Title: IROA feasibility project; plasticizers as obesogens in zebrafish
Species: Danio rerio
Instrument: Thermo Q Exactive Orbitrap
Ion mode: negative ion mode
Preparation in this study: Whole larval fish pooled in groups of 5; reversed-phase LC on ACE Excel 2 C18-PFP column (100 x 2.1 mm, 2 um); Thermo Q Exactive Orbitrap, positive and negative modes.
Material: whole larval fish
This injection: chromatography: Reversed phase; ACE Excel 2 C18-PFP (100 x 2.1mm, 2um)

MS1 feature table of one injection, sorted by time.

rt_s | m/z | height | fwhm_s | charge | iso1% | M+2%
460 | 149.046 | 2.7e4 | 66 | - | - | -
460 | 217.072 | 2.6e4 | 2 | - | - | -
460 | 259.082 | 2.5e4 | 2 | - | - | -
460 | 518.213 | 2.4e4 | 2 | - | - | -
460 | 459.184 | 1.9e4 | 2 | - | - | -
460 | 911.405 | 1.8e4 | 2 | - | - | -
460 | 334.079 | 5.0e4 | 3 | - | - | -
460 | 312.116 | 5.0e4 | 2 | - | - | -
460 | 310.107 | 4.9e4 | 3 | - | - | -
460 | 360.049 | 3.3e4 | 2 | - | - | -
460 | 189.077 | 2.6e4 | 3 | - | - | -
460 | 150.067 | 2.5e4 | 64 | - | - | -
460 | 509.186 | 2.3e4 | 2 | - | - | -
460 | 144.992 | 2.0e4 | 4 | - | - | -
460 | 107.044 | 2.0e4 | 44 | - | - | -
460 | 199.007 | 1.8e4 | 3 | - | - | -
460 | 112.999 | 9.5e4 | 199 | - | - | -
460 | 299.097 | 7.6e4 | 3 | - | - | -
460 | 97.004 | 6.1e4 | 4 | - | - | -
460 | 130.041 | 3.5e4 | 66 | - | - | -
460 | 334.047 | 2.7e4 | 4 | - | - | -
460 | 340.066 | 2.0e4 | 2 | - | - | -
460 | 581.184 | 1.8e4 | 3 | - | - | -
461 | 350.093 | 1.5e5 | 4 | - | - | -
461 | 343.074 | 3.4e4 | 3 | - | - | -
461 | 191.057 | 2.2e4 | 19 | - | - | -
461 | 328.100 | 2.0e4 | 1 | - | - | -
461 | 245.103 | 1.3e5 | 2 | 1 | 12 | -
461 | 412.064 | 6.2e4 | 2 | - | - | -
461 | 242.113 | 3.9e4 | 3 | - | - | -
461 | 202.992 | 3.4e4 | 2 | - | - | -
461 | 418.080 | 2.4e4 | 2 | - | - | -
461 | 275.149 | 2.0e4 | 2 | - | - | -
461 | 234.097 | 1.8e4 | 2 | - | - | -
462 | 152.978 | 5.0e4 | 50 | - | - | -
462 | 155.991 | 3.6e4 | 36 | - | - | -
462 | 180.923 | 2.0e4 | 12 | - | - | -
462 | 171.067 | 3.5e4 | 2 | - | - | -
462 | 215.056 | 2.5e4 | 3 | - | - | -
463 | 127.040 | 5.0e4 | 3 | - | - | -
463 | 270.145 | 4.1e4 | 2 | - | - | -
463 | 262.128 | 3.7e4 | 2 | - | - | -
463 | 89.991 | 7.7e4 | 23 | - | - | -
463 | 218.946 | 7.1e4 | 28 | - | - | -
463 | 172.940 | 4.0e4 | 18 | - | - | -
463 | 240.928 | 3.3e4 | 26 | - | - | -
464 | 92.007 | 7.0e4 | 5 | - | - | -
464 | 201.077 | 6.6e4 | 3 | 1 | 9 | -
465 | 198.936 | 9.1e4 | 50 | - | - | -
465 | 372.902 | 2.3e4 | 26 | - | - | -
466 | 92.025 | 6.9e4 | 3 | - | - | -
467 | 72.992 | 8.2e4 | 7 | - | - | -
467 | 90.992 | 3.1e4 | 5 | - | - | -
468 | 131.071 | 3.6e4 | 4 | - | - | -
468 | 116.025 | 2.7e4 | 91 | - | - | -
468 | 92.025 | 6.5e4 | 4 | - | - | -
469 | 218.101 | 8.8e4 | 2 | 1 | 17 | -
469 | 324.117 | 2.5e4 | 2 | - | - | -
469 | 137.024 | 4.3e4 | 3 | - | - | -
470 | 203.056 | 3.0e4 | 2 | - | - | -
471 | 201.077 | 6.8e4 | 3 | 1 | 8 | -
471 | 203.092 | 3.5e4 | 3 | - | - | -
471 | 143.071 | 2.4e4 | 3 | - | - | -
472 | 181.048 | 4.1e4 | 3 | - | - | -
472 | 521.213 | 3.3e4 | 2 | - | - | -
472 | 227.093 | 2.2e4 | 3 | - | - | -
473 | 158.082 | 3.0e4 | 3 | - | - | -
473 | 92.025 | 6.4e4 | 3 | - | - | -
473 | 95.025 | 4.2e4 | 15 | - | - | -
473 | 90.992 | 2.7e4 | 5 | - | - | -
473 | 102.949 | 2.0e4 | 49 | - | - | -
473 | 92.007 | 7.1e4 | 8 | - | - | -
473 | 178.978 | 2.9e4 | 47 | - | - | -
474 | 72.992 | 6.9e4 | 3 | - | - | -
474 | 125.061 | 5.4e4 | 2 | - | - | -
474 | 162.839 | 3.6e4 | 23 | - | - | -
474 | 169.051 | 5.5e4 | 2 | - | - | -
474 | 160.842 | 3.8e4 | 24 | - | - | -
475 | 92.025 | 5.8e4 | 2 | - | - | -
476 | 137.024 | 1.0e5 | 2 | - | - | -
476 | 112.989 | 5.9e4 | 18 | - | - | -
476 | 188.994 | 2.3e4 | 3 | - | - | -
477 | 252.106 | 6.7e4 | 2 | 1 | 19 | -
477 | 192.030 | 3.8e4 | 2 | - | - | -
477 | 328.113 | 1.8e4 | 2 | - | - | -
477 | 127.077 | 8.5e4 | 2 | 1 | 10 | -
477 | 171.067 | 5.9e4 | 3 | - | - | -
477 | 239.054 | 2.1e4 | 2 | - | - | -
477 | 92.025 | 5.7e4 | 3 | - | - | -
478 | 378.919 | 3.5e4 | 25 | - | - | -
478 | 238.931 | 1.9e4 | 26 | - | - | -
479 | 359.098 | 1.9e4 | 3 | - | - | -
479 | 92.025 | 5.9e4 | 1 | - | - | -
479 | 72.992 | 5.7e4 | 20 | - | - | -
479 | 215.057 | 2.5e4 | 2 | - | - | -
479 | 213.077 | 2.0e4 | 3 | - | - | -
480 | 91.030 | 1.9e4 | 25 | - | - | -
481 | 185.027 | 8.3e4 | 3 | 1 | 10 | 7
481 | 304.914 | 7.7e4 | 26 | - | - | -
481 | 215.092 | 6.7e4 | 3 | 1 | 9 | -
481 | 185.082 | 3.8e4 | 3 | - | - | -
481 | 90.992 | 2.6e4 | 4 | - | - | -
481 | 289.129 | 2.4e4 | 3 | - | - | -
482 | 121.030 | 1.2e5 | 4 | - | - | -
482 | 233.006 | 2.7e4 | 3 | - | - | -
483 | 227.132 | 2.8e4 | 2 | - | - | -
483 | 169.087 | 2.0e4 | 2 | - | - | -
483 | 99.019 | 5.0e4 | 22 | - | - | -
484 | 168.145 | 8.1e4 | 2 | 1 | 10 | -
484 | 317.161 | 1.9e4 | 5 | - | - | -
484 | 316.946 | 3.2e4 | 25 | - | - | -
484 | 139.076 | 2.6e4 | 3 | - | - | -
484 | 92.025 | 6.1e4 | 5 | - | - | -
484 | 331.139 | 2.7e4 | 3 | - | - | -
485 | 190.928 | 1.4e5 | 50 | - | - | -
485 | 257.103 | 2.1e4 | 7 | - | - | -
485 | 146.939 | 1.1e5 | 50 | - | - | -
485 | 232.915 | 2.9e4 | 26 | - | - | -
485 | 259.082 | 1.8e4 | 2 | - | - | -
485 | 310.930 | 6.7e4 | 26 | - | - | -
485 | 243.087 | 2.6e4 | 3 | - | - | -
485 | 280.966 | 4.2e4 | 3 | - | - | -
485 | 226.928 | 2.4e4 | 48 | - | - | -
485 | 232.091 | 2.1e4 | 3 | - | - | -
486 | 158.082 | 8.8e4 | 5 | 1 | 9 | -
486 | 112.989 | 5.5e4 | 2 | - | - | -
487 | 348.953 | 3.1e4 | 2 | - | - | -
487 | 127.076 | 1.2e5 | 2 | 1 | 8 | -
487 | 287.114 | 2.2e4 | 2 | - | - | -
487 | 171.067 | 9.0e4 | 2 | 1 | 11 | -
487 | 239.055 | 3.7e4 | 2 | - | - | -
487 | 95.025 | 3.5e4 | 23 | - | - | -
487 | 272.124 | 1.3e5 | 2 | - | - | -
487 | 264.108 | 6.1e4 | 2 | 1 | 22 | -
487 | 254.079 | 5.2e4 | 2 | - | - | -
487 | 437.210 | 5.2e4 | 2 | 1 | 32 | -
487 | 424.066 | 5.1e4 | 3 | - | - | -
487 | 537.198 | 3.3e4 | 2 | - | - | -
487 | 543.217 | 2.3e4 | 2 | - | - | -
487 | 430.080 | 2.1e4 | 3 | - | - | -
487 | 116.050 | 2.0e4 | 2 | - | - | -
487 | 271.120 | 2.0e4 | 3 | - | - | -
487 | 305.162 | 2.0e4 | 3 | - | - | -
487 | 187.062 | 1.9e4 | 5 | - | - | -
487 | 338.097 | 1.9e4 | 2 | - | - | -
487 | 303.144 | 1.8e4 | 2 | - | - | -
488 | 362.095 | 1.5e5 | 2 | 1 | 3 | -
488 | 262.096 | 1.4e5 | 2 | - | - | -
488 | 217.095 | 1.2e5 | 2 | - | - | -
488 | 215.082 | 1.0e5 | 2 | 1 | 25 | -
488 | 284.079 | 1.0e5 | 2 | 1 | 14 | 32
488 | 293.103 | 8.9e4 | 2 | - | - | -
488 | 348.058 | 8.7e4 | 2 | 1 | 26 | -
488 | 354.076 | 6.7e4 | 2 | 1 | 38 | -
488 | 181.126 | 6.2e4 | 2 | - | - | -
488 | 475.229 | 4.5e4 | 2 | - | - | -
488 | 276.060 | 4.5e4 | 2 | 1 | 20 | 28
488 | 119.947 | 4.2e4 | 8 | - | - | -
488 | 203.092 | 4.0e4 | 3 | - | - | -
488 | 311.096 | 3.9e4 | 1 | - | - | -
488 | 264.093 | 3.8e4 | 2 | - | - | -
488 | 124.077 | 3.8e4 | 2 | - | - | -
488 | 467.210 | 3.7e4 | 2 | - | - | -
488 | 452.245 | 3.5e4 | 2 | - | - | -
488 | 529.181 | 3.3e4 | 2 | - | - | -
488 | 224.113 | 2.8e4 | 2 | - | - | -
488 | 416.048 | 2.6e4 | 2 | - | - | -
488 | 444.225 | 2.6e4 | 1 | - | - | -
488 | 352.065 | 2.3e4 | 2 | - | - | -
488 | 372.051 | 2.2e4 | 2 | - | - | -
488 | 174.111 | 2.0e4 | 2 | - | - | -
488 | 227.115 | 1.9e4 | 2 | - | - | -
488 | 227.093 | 2.1e4 | 3 | - | - | -
488 | 319.138 | 1.9e4 | 4 | - | - | -
488 | 322.106 | 1.8e4 | 2 | - | - | -
488 | 90.998 | 1.8e4 | 7 | - | - | -
488 | 255.087 | 7.9e4 | 2 | 1 | 13 | -
488 | 169.051 | 2.6e4 | 2 | - | - | -
488 | 185.027 | 2.2e4 | 2 | - | - | -
489 | 92.025 | 5.3e4 | 4 | - | - | -
489 | 98.024 | 4.9e4 | 7 | - | - | -
489 | 197.963 | 2.9e4 | 49 | - | - | -
490 | 213.964 | 4.5e4 | 2 | - | - | -
490 | 130.965 | 1.9e4 | 49 | - | - | -
490 | 154.974 | 2.2e4 | 40 | - | - | -
491 | 246.096 | 5.4e4 | 3 | 1 | 18 | -
491 | 254.114 | 1.2e5 | 2 | - | - | -
491 | 233.006 | 2.9e4 | 3 | - | - | -
491 | 331.139 | 2.3e4 | 3 | - | - | -
492 | 98.024 | 4.8e4 | 19 | - | - | -
492 | 289.129 | 4.5e4 | 3 | 1 | 12 | -
492 | 185.082 | 4.2e4 | 3 | - | - | -
492 | 279.100 | 2.6e4 | 2 | - | - | -
493 | 215.092 | 1.1e5 | 2 | 1 | 11 | -
493 | 273.098 | 3.4e4 | 3 | - | - | -
494 | 168.145 | 1.3e5 | 2 | 1 | 9 | -
494 | 167.139 | 1.9e4 | 2 | - | - | -
495 | 145.087 | 5.0e4 | 2 | - | - | -
496 | 158.082 | 1.3e5 | 2 | 1 | 7 | -
496 | 229.107 | 4.8e4 | 3 | 1 | 17 | -
496 | 194.113 | 3.8e4 | 2 | - | - | -
496 | 262.101 | 2.2e4 | 2 | - | - | -
496 | 90.998 | 2.2e4 | 9 | - | - | -
496 | 240.135 | 3.7e4 | 2 | - | - | -
498 | 166.924 | 5.8e4 | 49 | - | - | -
498 | 255.086 | 5.8e4 | 2 | 1 | 15 | -
498 | 243.124 | 2.3e4 | 3 | - | - | -
498 | 92.025 | 4.8e4 | 3 | - | - | -
499 | 257.104 | 5.3e4 | 3 | 1 | 16 | -
499 | 293.079 | 2.0e4 | 2 | - | - | -
500 | 331.139 | 3.1e4 | 2 | 1 | 20 | -
500 | 92.025 | 4.1e4 | 1 | - | - | -
501 | 247.119 | 7.0e4 | 2 | 1 | 13 | -
501 | 112.989 | 6.3e4 | 19 | - | - | -
501 | 176.952 | 2.2e4 | 49 | - | - | -
501 | 242.114 | 5.1e4 | 2 | - | - | -
501 | 234.096 | 2.7e4 | 2 | - | - | -
502 | 229.107 | 1.9e4 | 3 | - | - | -
502 | 446.906 | 2.1e4 | 20 | - | - | -
502 | 159.066 | 3.3e4 | 4 | - | - | -
503 | 92.025 | 4.5e4 | 3 | - | - | -
503 | 127.077 | 2.1e4 | 4 | - | - | -
503 | 180.900 | 1.9e4 | 21 | - | - | -
504 | 176.960 | 4.5e4 | 50 | - | - | -
504 | 238.931 | 2.0e4 | 21 | - | - | -
504 | 317.123 | 8.2e4 | 3 | 1 | 16 | -
504 | 226.966 | 1.9e4 | 21 | - | - | -
504 | 232.915 | 3.1e4 | 21 | - | - | -
504 | 170.943 | 2.6e4 | 49 | - | - | -
504 | 372.902 | 2.4e4 | 21 | - | - | -
505 | 215.092 | 4.4e4 | 2 | 1 | 14 | -
505 | 104.954 | 6.4e4 | 49 | - | - | -
505 | 207.011 | 3.9e4 | 2 | - | - | -
506 | 310.930 | 7.3e4 | 21 | 1 | 8 | -
506 | 185.082 | 6.0e4 | 3 | 1 | 9 | -
506 | 92.025 | 4.5e4 | 4 | - | - | -
506 | 378.919 | 3.9e4 | 21 | - | - | -
506 | 217.108 | 2.9e4 | 4 | - | - | -
507 | 248.960 | 9.9e4 | 22 | - | - | -
507 | 234.096 | 5.2e4 | 3 | 1 | 15 | -
507 | 242.114 | 1.1e5 | 2 | - | - | -
507 | 375.166 | 3.7e4 | 4 | 1 | 19 | -
507 | 243.087 | 2.4e4 | 4 | - | - | -
507 | 231.932 | 2.1e4 | 50 | - | - | -
507 | 365.137 | 2.9e4 | 3 | 1 | 22 | 38
507 | 329.161 | 2.6e4 | 4 | - | - | -
507 | 128.959 | 2.0e4 | 51 | - | - | -
508 | 187.097 | 3.6e4 | 7 | - | - | -
508 | 164.957 | 7.3e4 | 49 | - | - | -
508 | 316.946 | 3.9e4 | 21 | - | - | -
508 | 259.155 | 3.1e4 | 2 | 1 | 21 | -
509 | 129.976 | 6.1e4 | 49 | - | - | -
509 | 146.966 | 2.1e4 | 46 | - | - | -
509 | 170.871 | 3.1e4 | 1 | - | - | -
510 | 160.842 | 1.4e5 | 1 | - | - | -
510 | 162.839 | 1.2e5 | 1 | - | - | -
510 | 92.025 | 4.9e4 | 3 | - | - | -
510 | 273.098 | 4.5e4 | 3 | - | - | -
510 | 164.836 | 3.5e4 | 1 | - | - | -
510 | 217.108 | 2.7e4 | 3 | - | - | -
510 | 312.023 | 3.3e4 | 1 | - | - | -
510 | 323.055 | 3.8e4 | 2 | - | - | -
510 | 157.801 | 3.0e4 | 2 | - | - | -
510 | 743.225 | 2.1e4 | 2 | - | - | -
510 | 93.007 | 4.3e4 | 76 | - | - | -
510 | 509.137 | 1.3e5 | 2 | 1 | 28 | -
510 | 344.058 | 1.0e5 | 2 | - | - | -
510 | 503.122 | 8.4e4 | 1 | - | - | -
510 | 231.721 | 7.2e4 | 1 | - | - | -
510 | 758.187 | 5.0e4 | 1 | - | - | -
510 | 158.215 | 3.7e4 | 2 | - | - | -
510 | 70.029 | 3.4e4 | 1 | - | - | -
511 | 742.227 | 1.1e5 | 2 | - | - | -
511 | 232.447 | 1.1e5 | 2 | - | - | -
511 | 92.007 | 1.0e5 | 42 | - | - | -
511 | 736.211 | 9.7e4 | 1 | - | - | -
511 | 292.037 | 5.2e4 | 3 | - | - | -
511 | 257.934 | 4.7e4 | 3 | - | - | -
511 | 132.030 | 4.2e4 | 3 | - | - | -
511 | 71.010 | 2.7e4 | 2 | - | - | -
511 | 241.961 | 8.0e4 | 3 | - | - | -
511 | 362.040 | 6.5e4 | 3 | - | - | -
511 | 159.006 | 6.0e4 | 2 | - | - | -
511 | 330.059 | 2.1e4 | 2 | - | - | -
511 | 525.100 | 5.5e4 | 2 | - | - | -
511 | 549.126 | 5.3e4 | 2 | - | - | -
511 | 531.117 | 3.7e4 | 3 | - | - | -
511 | 73.065 | 3.4e4 | 1 | - | - | -
511 | 384.022 | 1.2e5 | 3 | - | - | -
511 | 167.035 | 5.0e4 | 2 | - | - | -
511 | 123.045 | 3.5e4 | 2 | - | - | -
511 | 352.040 | 2.7e4 | 3 | - | - | -
511 | 306.007 | 2.4e4 | 3 | - | - | -
512 | 390.039 | 4.1e4 | 2 | - | - | -
512 | 452.008 | 3.1e4 | 2 | - | - | -
512 | 219.893 | 2.4e4 | 1 | - | - | -
512 | 168.836 | 2.0e4 | 2 | - | - | -
512 | 164.836 | 5.0e4 | 1 | - | - | -
512 | 170.871 | 3.7e4 | 1 | - | - | -
512 | 126.881 | 2.1e4 | 1 | - | - | -
512 | 172.868 | 2.3e4 | 2 | - | - | -
512 | 305.124 | 1.9e4 | 2 | - | - | -
513 | 361.224 | 4.0e4 | 5 | - | - | -
513 | 75.008 | 2.0e4 | 27 | - | - | -
514 | 197.963 | 3.0e4 | 87 | - | - | -
514 | 198.989 | 2.1e4 | 2 | - | - | -
514 | 329.160 | 4.7e4 | 2 | 1 | 18 | -
514 | 257.033 | 4.5e4 | 3 | 1 | 12 | -
514 | 263.051 | 3.9e4 | 2 | - | - | -
514 | 365.137 | 2.8e4 | 2 | 1 | 20 | 22
514 | 103.014 | 2.8e4 | 42 | - | - | -
515 | 241.107 | 3.8e4 | 3 | 1 | 19 | -
515 | 317.161 | 3.1e4 | 8 | 1 | 10 | -
516 | 175.097 | 4.9e4 | 10 | 1 | 14 | -
516 | 156.975 | 4.8e4 | 26 | - | - | -
516 | 273.098 | 2.8e4 | 4 | - | - | -
516 | 226.928 | 2.4e4 | 86 | - | - | -
516 | 84.990 | 2.9e4 | 77 | - | - | -
516 | 102.949 | 1.8e4 | 87 | - | - | -
516 | 317.123 | 8.4e4 | 2 | 1 | 18 | -
516 | 271.118 | 3.4e4 | 3 | - | - | -
516 | 307.095 | 2.6e4 | 2 | 1 | 19 | 35
517 | 304.914 | 7.5e4 | 87 | - | - | -
517 | 172.941 | 1.9e4 | 15 | - | - | -
517 | 273.134 | 1.9e4 | 3 | - | - | -
517 | 90.998 | 2.2e4 | 7 | - | - | -
517 | 229.107 | 3.6e4 | 6 | - | - | -
518 | 78.958 | 1.9e4 | 4 | - | - | -
518 | 175.959 | 9.8e4 | 89 | - | - | -
518 | 88.003 | 1.1e5 | 2 | - | - | -
519 | 92.025 | 4.7e4 | 2 | - | - | -
519 | 215.092 | 4.5e4 | 2 | 1 | 11 | -
519 | 361.224 | 6.9e4 | 2 | 1 | 20 | -
519 | 275.000 | 3.2e4 | 2 | - | - | -
519 | 130.965 | 2.0e4 | 88 | - | - | -
520 | 192.067 | 5.8e4 | 2 | - | - | -
520 | 266.075 | 2.7e4 | 2 | - | - | -
520 | 152.978 | 3.5e4 | 53 | - | - | -
521 | 213.077 | 3.4e4 | 2 | - | - | -
522 | 449.169 | 8.3e4 | 3 | 1 | 24 | -
522 | 403.163 | 6.3e4 | 2 | 1 | 22 | -
522 | 305.161 | 2.0e4 | 3 | 1 | 28 | -
522 | 241.107 | 7.7e4 | 2 | 1 | 16 | -
522 | 305.124 | 5.8e4 | 2 | 1 | 13 | -
522 | 295.095 | 2.5e4 | 2 | 1 | 25 | 36
522 | 145.087 | 2.3e4 | 7 | - | - | -
522 | 112.979 | 2.0e4 | 12 | - | - | -
523 | 204.973 | 2.2e4 | 2 | - | - | -
523 | 243.087 | 2.1e4 | 3 | - | - | -
523 | 78.958 | 2.0e4 | 10 | - | - | -
524 | 92.025 | 4.1e4 | 2 | - | - | -
524 | 217.108 | 5.9e4 | 3 | 1 | 13 | -
524 | 257.104 | 5.2e4 | 2 | 1 | 12 | -
524 | 239.092 | 4.6e4 | 2 | 1 | 17 | -
524 | 293.079 | 4.0e4 | 2 | 1 | 16 | 31
524 | 273.098 | 2.2e4 | 2 | - | - | -
524 | 261.135 | 3.7e4 | 2 | 1 | 17 | -
524 | 146.025 | 2.0e4 | 2 | - | - | -
525 | 187.097 | 2.9e4 | 7 | - | - | -
525 | 239.054 | 3.1e4 | 6 | - | - | -
525 | 229.107 | 2.5e4 | 2 | - | - | -
525 | 127.077 | 3.3e4 | 5 | - | - | -
525 | 333.154 | 2.7e4 | 3 | - | - | -
526 | 166.924 | 6.6e4 | 88 | - | - | -
526 | 228.994 | 3.3e4 | 24 | - | - | -
526 | 481.265 | 2.0e4 | 2 | 1 | 26 | -
526 | 92.025 | 3.9e4 | 2 | - | - | -
526 | 317.161 | 2.6e4 | 3 | - | - | -
527 | 274.070 | 2.7e4 | 2 | - | - | -
527 | 157.087 | 3.7e4 | 15 | - | - | -
528 | 227.093 | 2.2e4 | 3 | - | - | -
528 | 242.114 | 2.1e4 | 2 | - | - | -
529 | 387.203 | 2.9e4 | 3 | 1 | 23 | -
529 | 164.957 | 7.0e4 | 88 | - | - | -
529 | 178.949 | 6.7e4 | 89 | - | - | -
529 | 128.959 | 2.1e4 | 88 | - | - | -
529 | 317.196 | 2.1e4 | 2 | - | - | -
530 | 92.025 | 4.0e4 | 6 | - | - | -
530 | 305.161 | 4.2e4 | 2 | 1 | 17 | -
530 | 347.134 | 2.2e4 | 2 | 1 | 13 | -
530 | 155.071 | 3.8e4 | 3 | - | - | -
530 | 185.082 | 2.9e4 | 3 | - | - | -
530 | 113.061 | 2.1e4 | 4 | - | - | -
531 | 228.098 | 3.9e4 | 2 | - | - | -
531 | 88.003 | 8.1e4 | 10 | - | - | -
531 | 192.067 | 6.8e4 | 2 | 1 | 12 | -
531 | 213.114 | 2.2e4 | 3 | - | - | -
532 | 85.004 | 1.4e5 | 8 | 1 | 3 | -
532 | 201.077 | 1.0e5 | 2 | 1 | 11 | -
532 | 176.960 | 4.0e4 | 88 | - | - | -
533 | 200.129 | 6.1e4 | 2 | 1 | 12 | -
533 | 201.114 | 3.4e4 | 3 | 1 | 9 | -
533 | 259.118 | 2.5e4 | 3 | - | - | -
533 | 135.045 | 2.5e4 | 3 | - | - | -
533 | 317.196 | 2.3e4 | 2 | 1 | 13 | -
534 | 164.102 | 2.7e4 | 3 | - | - | -
534 | 329.123 | 2.4e4 | 2 | - | - | -
534 | 317.123 | 2.8e4 | 3 | 1 | 19 | -
534 | 271.118 | 2.4e4 | 4 | - | - | -
534 | 215.093 | 2.9e4 | 3 | - | - | -
